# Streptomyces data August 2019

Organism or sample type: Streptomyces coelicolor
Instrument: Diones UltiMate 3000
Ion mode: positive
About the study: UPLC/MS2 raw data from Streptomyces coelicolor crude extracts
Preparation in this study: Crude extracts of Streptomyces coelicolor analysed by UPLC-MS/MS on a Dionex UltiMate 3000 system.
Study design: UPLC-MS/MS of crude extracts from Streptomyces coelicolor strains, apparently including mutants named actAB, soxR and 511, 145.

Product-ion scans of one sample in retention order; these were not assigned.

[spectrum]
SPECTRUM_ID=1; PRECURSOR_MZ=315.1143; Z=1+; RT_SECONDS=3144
51.9979:2
119.0664:2
129.1436:2
144.0446:19
154.0654:15
182.8374:2
187.0338:2
198.0558:15
200.1126:2
232.9293:2
269.1076:44
270.1148:4
271.1233:18
280.0997:5
297.1024:74
297.1336:3
315.1128:100

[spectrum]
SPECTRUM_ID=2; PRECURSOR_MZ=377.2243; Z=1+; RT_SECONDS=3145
81.9945:3
96.0961:4
106.1297:3
147.0551:4
181.1400:4
215.0019:4
269.1540:34
282.2256:3
332.1982:4
349.2276:13
359.2115:15
377.2221:100

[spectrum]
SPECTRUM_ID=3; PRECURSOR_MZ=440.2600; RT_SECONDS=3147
81.1006:6
175.0869:100
177.0659:71
187.0516:12
201.0665:62
219.0773:51
408.2298:16
417.6577:7
422.2454:32
440.2568:33

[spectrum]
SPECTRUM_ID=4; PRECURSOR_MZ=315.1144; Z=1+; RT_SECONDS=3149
68.0617:3
88.9503:3
144.0444:28
154.0655:25
198.0556:13
268.9119:3
269.1071:45
271.1230:26
280.0979:5
297.1024:90
315.1129:100

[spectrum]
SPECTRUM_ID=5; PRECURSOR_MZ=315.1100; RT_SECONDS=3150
144.0445:25
154.0654:22
187.1708:4
198.0553:15
269.1075:45
270.1144:5
271.1218:31
284.8115:4
297.1026:87
315.1122:100

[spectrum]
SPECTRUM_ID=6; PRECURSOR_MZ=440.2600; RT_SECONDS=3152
54.9587:8
60.0295:5
95.9975:6
114.1058:7
175.0866:100
177.0660:82
187.0510:14
201.0655:59
219.0771:45
269.1832:8
277.1801:7
408.2275:8
422.2441:31
440.2550:44

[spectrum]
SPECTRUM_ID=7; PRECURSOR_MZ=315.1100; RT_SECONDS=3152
72.0926:6
144.0445:12
154.0651:11
198.0554:8
268.9127:7
269.1063:51
271.1228:27
297.1035:80
315.1129:100

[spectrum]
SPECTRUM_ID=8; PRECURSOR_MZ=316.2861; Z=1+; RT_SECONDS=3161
87.0448:64
107.9974:3
184.0126:3
228.7394:3
256.2638:60
316.2846:100

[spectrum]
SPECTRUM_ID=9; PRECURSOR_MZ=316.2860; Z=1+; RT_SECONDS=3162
83.0531:3
87.0448:68
102.0928:3
176.2186:4
230.2501:4
256.2637:68
300.3449:3
316.2845:100

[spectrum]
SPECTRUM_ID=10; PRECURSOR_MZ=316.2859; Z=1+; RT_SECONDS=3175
84.8773:4
87.0448:78
121.1214:4
256.2633:71
264.0603:5
316.2844:100

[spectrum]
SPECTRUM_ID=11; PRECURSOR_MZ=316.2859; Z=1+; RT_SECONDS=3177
87.0448:58
115.9969:4
149.9016:5
256.2634:63
299.7878:4
316.2845:100

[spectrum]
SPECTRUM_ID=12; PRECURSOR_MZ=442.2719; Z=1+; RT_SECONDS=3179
161.0713:3
175.0867:42
176.0709:7
177.0660:90
187.0501:17
201.0667:12
202.0500:3
219.0550:3
219.0765:100
224.2001:16
234.1859:3
247.2175:11
379.2387:3
382.2517:4
407.2347:8
410.2439:10
424.2592:49
442.2711:44
